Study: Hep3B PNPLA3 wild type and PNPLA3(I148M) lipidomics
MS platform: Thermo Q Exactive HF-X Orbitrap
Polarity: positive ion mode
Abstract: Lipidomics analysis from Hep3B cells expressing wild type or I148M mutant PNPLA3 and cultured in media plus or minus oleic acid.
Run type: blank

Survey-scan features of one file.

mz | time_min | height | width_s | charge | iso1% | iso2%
537.6768 | 25.06 | 1.2e5 | 6 | - | - | -
314.9327 | 25.06 | 1.0e5 | 5 | - | - | -
567.0277 | 25.06 | 9.9e4 | 4 | 3 | 94 | -
508.3260 | 25.06 | 9.7e4 | 4 | - | - | -
440.8704 | 25.06 | 9.6e4 | 3 | - | - | -
470.8897 | 25.06 | 8.4e4 | 5 | - | - | -
382.9199 | 25.06 | 8.0e4 | 4 | - | - | -
841.5235 | 25.06 | 7.9e4 | 6 | - | - | -
254.0312 | 25.07 | 2.0e5 | 11 | - | - | -
326.9851 | 25.07 | 1.6e5 | 6 | - | - | -
228.1081 | 25.07 | 1.5e5 | 7 | - | - | -
319.0551 | 25.07 | 1.3e5 | 10 | - | - | -
394.9726 | 25.07 | 1.3e5 | 5 | - | - | -
244.1758 | 25.07 | 1.1e5 | 4 | - | - | -
202.1290 | 25.07 | 9.7e4 | 8 | - | - | -
303.0775 | 25.07 | 9.6e4 | 4 | - | - | -
234.1188 | 25.07 | 9.0e4 | 6 | - | - | -
215.0882 | 25.07 | 7.8e4 | 8 | - | - | -
418.8797 | 25.12 | 1.1e5 | 16 | - | - | -
275.1175 | 25.14 | 1.6e5 | 35 | - | - | -
378.9778 | 25.14 | 1.3e5 | 4 | - | - | -
319.1786 | 25.14 | 1.1e5 | 6 | - | - | -
256.0868 | 25.14 | 8.9e4 | 6 | - | - | -
263.1168 | 25.15 | 1.7e5 | 17 | - | - | -
300.0241 | 25.15 | 1.6e5 | 12 | - | - | -
550.8750 | 25.15 | 1.2e5 | 5 | - | - | -
232.0493 | 25.15 | 1.2e5 | 12 | - | - | -
242.0350 | 25.15 | 1.1e5 | 6 | - | - | -
569.9065 | 25.15 | 1.0e5 | 4 | - | - | -
350.8923 | 25.15 | 9.4e4 | 34 | - | - | -
555.8531 | 25.15 | 9.0e4 | 4 | - | - | -
342.9624 | 25.17 | 1.6e5 | 13 | - | - | -
218.1072 | 25.17 | 1.2e5 | 21 | - | - | -
204.0544 | 25.17 | 8.7e4 | 16 | - | - | -
231.0642 | 25.18 | 1.9e5 | 13 | - | - | -
245.0431 | 25.18 | 8.6e4 | 15 | - | - | -
472.9204 | 25.18 | 8.0e4 | 17 | - | - | -
333.9743 | 25.18 | 7.7e4 | 12 | - | - | -
222.0914 | 25.20 | 1.2e5 | 18 | - | - | -
209.0426 | 25.22 | 1.5e5 | 25 | - | - | -
255.9440 | 25.22 | 1.3e5 | 15 | - | - | -
212.0339 | 25.25 | 9.5e4 | 23 | - | - | -
314.9432 | 25.26 | 1.1e5 | 17 | - | - | -
213.0182 | 25.26 | 1.0e5 | 22 | - | - | -
445.9595 | 25.26 | 8.6e4 | 15 | - | - | -
